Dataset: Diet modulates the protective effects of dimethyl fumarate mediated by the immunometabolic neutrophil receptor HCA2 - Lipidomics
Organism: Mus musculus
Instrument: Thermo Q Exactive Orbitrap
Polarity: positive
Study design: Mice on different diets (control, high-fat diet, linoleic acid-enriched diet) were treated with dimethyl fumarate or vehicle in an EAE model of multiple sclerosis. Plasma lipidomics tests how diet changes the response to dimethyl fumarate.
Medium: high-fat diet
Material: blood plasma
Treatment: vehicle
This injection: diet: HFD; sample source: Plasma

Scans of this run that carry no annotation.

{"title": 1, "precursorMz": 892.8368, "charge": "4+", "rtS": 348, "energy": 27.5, "ms2": {"283.2653": 94, "309.2793": 1000, "310.2838": 134, "494.2977": 98, "1837.5745": 128, "2506.0730": 162}}

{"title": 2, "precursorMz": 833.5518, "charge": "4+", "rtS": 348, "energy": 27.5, "ms2": {"309.2793": 1000, "310.2836": 131, "459.9259": 74, "612.4964": 105, "682.1607": 92, "697.4746": 222, "723.2257": 99, "765.4617": 261}}

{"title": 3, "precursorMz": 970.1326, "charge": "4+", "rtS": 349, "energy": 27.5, "ms2": {"309.2791": 1000, "310.2849": 198, "778.9378": 271, "780.5277": 223, "951.3931": 241, "2113.7820": 235, "2367.9856": 302, "3220.3232": 338}}

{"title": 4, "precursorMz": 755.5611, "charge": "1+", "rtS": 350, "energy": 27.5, "ms2": {"81.8757": 553, "89.0598": 707, "91.9497": 1000, "91.9547": 823, "142.1703": 622, "309.2822": 733, "530.5341": 551, "538.0440": 535, "565.1162": 622}}

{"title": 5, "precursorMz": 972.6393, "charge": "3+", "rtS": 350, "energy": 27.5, "ms2": {"249.2955": 160, "309.2788": 1000, "378.6904": 164, "429.2098": 168, "435.6745": 163, "443.6046": 198, "989.6367": 215, "2156.0156": 260}}

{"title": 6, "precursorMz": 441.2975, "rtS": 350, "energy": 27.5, "ms2": {"61.8935": 104, "63.9374": 101, "91.9507": 599, "216.9666": 130, "245.8989": 121, "441.2982": 1000}}

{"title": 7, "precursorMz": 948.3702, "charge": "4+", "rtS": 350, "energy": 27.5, "ms2": {"309.2794": 1000, "310.2831": 190, "446.8401": 129, "2424.0623": 218, "3542.1392": 255}}

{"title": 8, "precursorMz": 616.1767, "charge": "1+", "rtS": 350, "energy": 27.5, "ms2": {"53.0223": 162, "73.0786": 186, "78.0624": 197, "91.9499": 728, "91.9555": 332, "103.9144": 222, "131.0855": 200, "209.2293": 245, "230.7981": 216, "266.8419": 212, "279.2191": 233, "384.6658": 220, "487.2932": 239, "505.9883": 238, "557.1639": 321, "616.1842": 1000}}

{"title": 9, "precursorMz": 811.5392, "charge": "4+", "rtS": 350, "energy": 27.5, "ms2": {"231.7405": 81, "309.2794": 1000, "310.2838": 101, "370.7905": 90, "392.1177": 98, "425.0816": 91, "568.2780": 107, "586.1804": 109, "758.6238": 105, "1132.6583": 123, "1610.5348": 122}}

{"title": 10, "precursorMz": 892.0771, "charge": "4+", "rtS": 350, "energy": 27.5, "ms2": {"280.0070": 151, "309.2799": 1000, "310.2830": 260, "311.8853": 207, "382.5654": 184, "1468.3295": 270, "2775.4912": 330}}

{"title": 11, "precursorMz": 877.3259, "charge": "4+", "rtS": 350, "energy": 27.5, "ms2": {"251.2115": 127, "302.6697": 134, "309.2795": 1000, "310.2842": 158, "453.9503": 156, "556.4614": 160, "628.1367": 161, "791.9753": 200, "2012.6239": 221, "3466.2871": 252}}

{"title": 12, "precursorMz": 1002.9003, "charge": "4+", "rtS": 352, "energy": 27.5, "ms2": {"309.2796": 1000, "310.2824": 222, "319.1572": 121, "340.8790": 110, "382.9547": 114, "547.7746": 120, "560.3982": 143, "618.8531": 123, "1832.9288": 163, "2352.9478": 174, "2898.0869": 215, "3501.7642": 174}}

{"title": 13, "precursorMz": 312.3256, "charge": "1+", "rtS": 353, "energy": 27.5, "ms2": {"53.7168": 34, "70.0937": 31, "81.5818": 33, "85.4978": 41, "87.7568": 38, "91.9499": 76, "101.5655": 34, "102.5021": 37, "159.3283": 38, "312.3270": 1000}}

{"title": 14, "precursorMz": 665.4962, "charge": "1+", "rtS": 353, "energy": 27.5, "ms2": {"91.9531": 271, "139.9144": 60, "173.8852": 56, "270.0910": 57, "409.2574": 95, "665.4983": 1000}}

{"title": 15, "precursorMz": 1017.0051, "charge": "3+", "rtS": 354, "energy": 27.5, "ms2": {"279.7396": 149, "309.2809": 1000, "310.2852": 274, "359.4675": 207, "1146.4838": 222}}

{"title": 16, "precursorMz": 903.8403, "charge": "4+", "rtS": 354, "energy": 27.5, "ms2": {"309.2797": 1000, "309.3099": 149, "330.0141": 152, "350.0679": 170, "480.8291": 180, "733.5670": 231, "1101.2462": 239, "2861.0068": 316, "3481.5276": 251}}

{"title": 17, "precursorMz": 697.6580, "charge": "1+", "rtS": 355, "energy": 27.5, "ms2": {"54.0236": 82, "78.0294": 96, "91.9533": 308, "92.0054": 101, "108.9926": 110, "166.8959": 97, "216.1971": 118, "226.0379": 114, "267.7216": 120, "267.8382": 120, "309.2789": 123, "360.3238": 1000}}

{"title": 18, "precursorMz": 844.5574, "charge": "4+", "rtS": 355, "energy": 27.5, "ms2": {"272.3416": 91, "309.2795": 1000, "310.2819": 295, "316.2435": 106, "324.7316": 108, "352.4846": 110, "409.5576": 105, "649.8633": 131, "661.4849": 163, "713.3369": 158, "785.4738": 203, "1591.8710": 150, "2048.2388": 185}}

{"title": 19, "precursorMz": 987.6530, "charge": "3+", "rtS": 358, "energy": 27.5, "ms2": {"285.7242": 110, "296.7974": 114, "309.2803": 1000, "434.8975": 116, "778.9761": 138, "785.5122": 139, "1387.8412": 175}}

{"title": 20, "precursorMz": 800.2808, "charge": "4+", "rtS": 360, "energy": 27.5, "ms2": {"271.6483": 116, "309.2793": 1000, "310.2851": 135, "364.5985": 117, "373.4418": 112, "387.5246": 122, "540.4521": 122, "782.5752": 152, "1095.7621": 126, "1145.4745": 168}}

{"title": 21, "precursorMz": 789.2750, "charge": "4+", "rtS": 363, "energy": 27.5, "ms2": {"233.6108": 113, "309.2803": 1000, "310.2793": 140, "483.0428": 171, "557.5463": 174, "2157.2485": 215, "2768.8843": 260}}

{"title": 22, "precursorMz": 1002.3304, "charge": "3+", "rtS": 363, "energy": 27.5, "ms2": {"264.8199": 71, "309.2794": 1000, "310.2841": 110, "610.5471": 101, "707.9420": 95, "762.5308": 106, "1251.4022": 111}}

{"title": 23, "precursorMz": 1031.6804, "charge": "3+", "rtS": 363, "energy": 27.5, "ms2": {"232.9355": 89, "309.2793": 1000, "310.2808": 189, "315.6925": 112, "460.1453": 130, "486.3608": 116, "1194.9170": 161, "1451.8254": 173, "2631.3696": 182}}

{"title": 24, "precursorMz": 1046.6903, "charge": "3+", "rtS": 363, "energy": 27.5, "ms2": {"268.9640": 115, "283.8924": 110, "309.2792": 1000, "310.2843": 284, "753.4420": 137, "881.7335": 164}}

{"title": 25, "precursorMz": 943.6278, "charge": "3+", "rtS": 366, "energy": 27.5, "ms2": {"246.4965": 107, "248.4542": 95, "309.2791": 1000, "310.2833": 173, "318.9578": 109, "320.6350": 112, "324.2264": 101, "338.0658": 107, "378.2766": 118, "1135.9607": 155, "1868.6244": 163}}

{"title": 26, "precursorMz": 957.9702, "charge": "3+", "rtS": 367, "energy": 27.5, "ms2": {"217.0809": 75, "247.0489": 72, "263.5804": 79, "276.1375": 68, "309.2801": 1000, "310.2827": 185, "448.9177": 80, "667.3254": 108, "710.9678": 96, "843.9519": 90, "1634.4406": 113}}

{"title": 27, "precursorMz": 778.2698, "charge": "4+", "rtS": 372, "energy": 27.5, "ms2": {"232.6103": 138, "309.2795": 1000, "369.1187": 157, "396.6940": 169, "558.5576": 164, "633.2939": 161, "1113.4001": 223, "1164.0457": 202, "2885.9812": 299, "3034.1411": 231}}

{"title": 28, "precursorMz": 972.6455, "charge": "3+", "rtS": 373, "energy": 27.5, "ms2": {"228.9460": 52, "259.3152": 61, "309.2798": 1000, "310.2851": 130, "326.6229": 68, "327.5078": 54, "395.7566": 54, "502.7351": 60, "549.4708": 80, "1069.1154": 71, "1120.5359": 78, "1123.3499": 74, "1753.2648": 81}}

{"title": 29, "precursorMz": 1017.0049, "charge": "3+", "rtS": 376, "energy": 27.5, "ms2": {"211.8982": 91, "309.2804": 1000, "310.2827": 165, "578.0088": 141, "1110.4927": 169, "1134.2926": 121}}

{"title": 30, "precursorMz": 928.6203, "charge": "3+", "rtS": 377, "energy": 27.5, "ms2": {"200.0259": 73, "309.2793": 1000, "347.5228": 79, "413.4159": 92, "676.2603": 102, "750.4465": 90, "2180.1169": 118}}

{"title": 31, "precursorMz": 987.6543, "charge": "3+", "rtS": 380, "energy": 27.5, "ms2": {"309.2791": 1000, "310.2833": 237, "407.4548": 119, "507.6342": 100, "699.5266": 114, "1132.7079": 134, "1339.2915": 130}}

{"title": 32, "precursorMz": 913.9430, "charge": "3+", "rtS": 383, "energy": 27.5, "ms2": {"197.3664": 91, "198.7127": 100, "208.1288": 85, "211.3056": 100, "239.1850": 97, "299.9240": 128, "309.2800": 1000, "356.2086": 116, "766.1061": 150, "839.3038": 136, "1162.8927": 161}}

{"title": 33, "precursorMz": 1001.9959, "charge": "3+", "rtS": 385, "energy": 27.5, "ms2": {"242.6443": 96, "309.2792": 1000, "310.2841": 209, "545.8221": 115, "1372.5638": 176, "1483.0701": 146, "1693.1299": 169, "2214.1760": 187}}

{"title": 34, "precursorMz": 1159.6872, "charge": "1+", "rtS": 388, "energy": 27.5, "ms2": {"91.9512": 1000, "100.8634": 194, "224.8925": 226, "422.8879": 192, "453.7199": 194, "492.9062": 215, "1005.1902": 236, "1061.8855": 224, "1159.6763": 546}}

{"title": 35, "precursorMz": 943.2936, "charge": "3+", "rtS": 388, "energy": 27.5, "ms2": {"194.5606": 57, "202.1295": 54, "204.3086": 65, "309.2790": 1000, "310.2822": 124, "327.4388": 76, "373.0916": 70, "381.6147": 71, "384.5137": 75, "548.3002": 91, "647.9817": 84, "1078.9440": 140, "1316.1033": 110, "1964.5305": 120}}

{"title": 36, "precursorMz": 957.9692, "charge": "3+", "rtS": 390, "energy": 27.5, "ms2": {"252.9414": 72, "309.2801": 1000, "310.2831": 113, "388.3170": 93, "419.8767": 80, "635.6586": 81, "705.7766": 91, "800.8058": 113, "1311.7812": 102, "1586.1511": 117, "1780.9004": 113, "2342.1370": 118}}

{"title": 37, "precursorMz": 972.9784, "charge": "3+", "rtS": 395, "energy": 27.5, "ms2": {"211.7590": 82, "309.2794": 1000, "310.2830": 151, "988.1422": 134, "1121.1245": 158, "1264.7290": 147, "1309.7054": 132, "1440.2257": 175, "1977.8514": 161}}

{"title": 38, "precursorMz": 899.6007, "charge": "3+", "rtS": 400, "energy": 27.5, "ms2": {"209.0956": 135, "309.2800": 1000, "435.6228": 146, "477.0053": 184, "762.3834": 171, "1031.3846": 206, "1519.6046": 203, "1897.4457": 194, "1917.8861": 215, "2697.5745": 231}}

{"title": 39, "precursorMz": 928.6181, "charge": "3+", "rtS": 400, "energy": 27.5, "ms2": {"233.7914": 91, "253.1255": 86, "309.2802": 1000, "1595.5864": 155, "1816.4520": 169, "2171.8274": 151}}

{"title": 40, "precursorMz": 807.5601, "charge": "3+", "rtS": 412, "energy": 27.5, "ms2": {"184.0740": 1000, "185.0772": 177, "186.0790": 77, "191.7413": 44, "255.5070": 51, "309.2787": 253, "310.2826": 66, "424.6897": 56, "453.8817": 67, "492.5096": 51, "680.4748": 58, "733.7426": 62, "836.9451": 61, "871.8790": 58, "878.0775": 66, "1304.3199": 67, "1533.4146": 77, "1741.6765": 78, "2377.9778": 83}}

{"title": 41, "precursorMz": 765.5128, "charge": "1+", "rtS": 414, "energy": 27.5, "ms2": {"70.9386": 54, "71.8882": 53, "86.0967": 251, "91.9533": 161, "146.9827": 162, "170.1712": 50, "184.0748": 82, "351.8398": 48, "514.4608": 1000, "517.8661": 49, "638.4540": 574, "689.6805": 59, "697.5265": 125}}

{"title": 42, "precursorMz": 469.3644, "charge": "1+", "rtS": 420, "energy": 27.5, "ms2": {"66.0258": 66, "91.9485": 184, "91.9544": 147, "469.3681": 1000}}

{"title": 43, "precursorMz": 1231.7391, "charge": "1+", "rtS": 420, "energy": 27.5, "ms2": {"91.9516": 328, "129.0790": 65, "157.0669": 71, "248.9741": 79, "1192.2603": 91, "1231.7509": 1000}}

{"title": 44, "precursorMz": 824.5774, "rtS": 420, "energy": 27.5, "ms2": {"86.0964": 53, "91.9492": 96, "91.9552": 68, "184.0740": 1000, "226.9594": 36, "270.3236": 38, "317.1929": 39, "447.4970": 46}}

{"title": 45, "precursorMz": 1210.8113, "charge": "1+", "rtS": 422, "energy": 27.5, "ms2": {"91.9516": 56, "203.1071": 87, "219.1754": 26, "259.1700": 1000, "415.1747": 34, "527.3011": 24}}

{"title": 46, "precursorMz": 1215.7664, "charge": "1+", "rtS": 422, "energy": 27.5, "ms2": {"91.9522": 72, "126.0446": 17, "135.0872": 55, "219.1762": 19, "446.7856": 18, "489.1044": 20, "494.8304": 18, "536.7698": 17, "703.4128": 33, "779.0248": 17, "931.9363": 20, "937.5806": 35, "1215.7743": 1000}}

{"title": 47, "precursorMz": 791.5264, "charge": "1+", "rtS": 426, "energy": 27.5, "ms2": {"60.0498": 24, "60.0525": 46, "86.0968": 234, "89.0760": 22, "91.9488": 40, "91.9540": 45, "146.9823": 184, "252.1406": 24, "293.9043": 21, "309.2774": 30, "500.4846": 24, "540.4771": 1000, "664.4705": 589, "723.5453": 102}}

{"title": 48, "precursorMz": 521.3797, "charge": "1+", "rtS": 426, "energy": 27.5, "ms2": {"77.0778": 207, "83.0349": 237, "91.9485": 455, "91.9544": 371, "184.0739": 583, "327.2516": 310, "349.2318": 260, "355.2853": 1000, "377.2667": 263, "521.3831": 922}}

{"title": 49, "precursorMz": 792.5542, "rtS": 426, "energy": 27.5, "ms2": {"86.0967": 169, "89.0601": 33, "91.9520": 86, "146.9824": 89, "184.0739": 1000, "187.0018": 26, "309.2806": 42, "315.9589": 24, "345.7916": 23, "540.4744": 83, "541.4800": 383, "665.4713": 262, "724.5488": 36}}

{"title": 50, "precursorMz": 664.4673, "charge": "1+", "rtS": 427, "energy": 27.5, "ms2": {"53.9658": 91, "56.0507": 90, "91.9496": 374, "146.9823": 363, "189.9190": 97, "206.9916": 112, "255.2129": 111, "540.4789": 1000, "664.4641": 166}}

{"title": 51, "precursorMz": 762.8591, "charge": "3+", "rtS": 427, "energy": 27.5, "ms2": {"161.3407": 56, "184.0739": 247, "309.2791": 1000, "310.9577": 92, "568.2827": 104, "815.9496": 98, "871.4648": 97}}

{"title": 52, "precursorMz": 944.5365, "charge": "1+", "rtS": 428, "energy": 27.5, "ms2": {"70.9508": 64, "86.0967": 305, "91.9508": 240, "146.9825": 354, "254.7368": 62, "310.7832": 68, "311.2969": 72, "374.1182": 65, "693.4880": 1000, "817.4710": 188}}

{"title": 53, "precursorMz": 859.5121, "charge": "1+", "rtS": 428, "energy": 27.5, "ms2": {"70.9554": 89, "76.9936": 97, "83.8802": 108, "86.0966": 288, "91.9506": 483, "91.9557": 114, "146.9820": 142, "216.2111": 129, "411.1355": 123, "463.4997": 124, "496.4882": 162, "503.4589": 137, "540.4765": 1000, "664.4648": 651, "723.5400": 147}}

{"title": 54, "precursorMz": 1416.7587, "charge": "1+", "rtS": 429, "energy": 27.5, "ms2": {"395.1453": 192, "824.3044": 255, "1087.6831": 1000}}

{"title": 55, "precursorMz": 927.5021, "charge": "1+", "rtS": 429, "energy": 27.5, "ms2": {"65.0062": 84, "91.9490": 231, "95.0818": 122, "173.1309": 135, "292.1294": 130, "441.8041": 123, "482.2444": 134, "540.4749": 866, "664.4694": 1000, "723.5393": 350}}

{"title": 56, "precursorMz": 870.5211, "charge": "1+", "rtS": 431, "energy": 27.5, "ms2": {"86.0970": 264, "91.9489": 209, "91.9540": 104, "100.9406": 69, "146.9822": 859, "597.4870": 156, "619.4721": 1000, "651.9144": 88, "743.4596": 302, "802.5406": 168}}

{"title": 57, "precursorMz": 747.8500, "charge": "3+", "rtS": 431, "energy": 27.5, "ms2": {"184.0731": 186, "254.0607": 107, "257.8631": 110, "262.1654": 95, "280.2074": 105, "300.1343": 113, "309.2794": 1000, "310.2830": 133, "457.5774": 131, "478.7357": 127, "490.7946": 130, "516.5175": 145, "1001.6841": 157, "1985.6298": 169}}

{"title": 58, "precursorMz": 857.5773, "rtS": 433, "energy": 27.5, "ms2": {"91.9521": 78, "110.8845": 42, "150.9800": 48, "184.0742": 1000, "185.0780": 274, "186.0793": 202, "416.1282": 60}}

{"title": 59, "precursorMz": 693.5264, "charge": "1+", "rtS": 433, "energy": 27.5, "ms2": {"68.9733": 52, "75.0379": 57, "77.0585": 69, "78.0105": 55, "91.9513": 203, "205.0864": 58, "269.9482": 61, "313.7870": 60, "409.2558": 74, "625.4160": 76, "693.5307": 1000}}

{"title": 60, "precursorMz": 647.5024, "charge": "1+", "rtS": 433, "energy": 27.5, "ms2": {"50.9086": 364, "57.0451": 380, "67.0545": 663, "69.0701": 410, "79.0540": 428, "81.0702": 1000, "86.0601": 438, "91.0547": 836, "91.9507": 876, "93.0703": 860, "95.0859": 641, "107.0857": 543, "119.0864": 581, "133.1017": 732, "225.1765": 476, "429.7258": 499}}
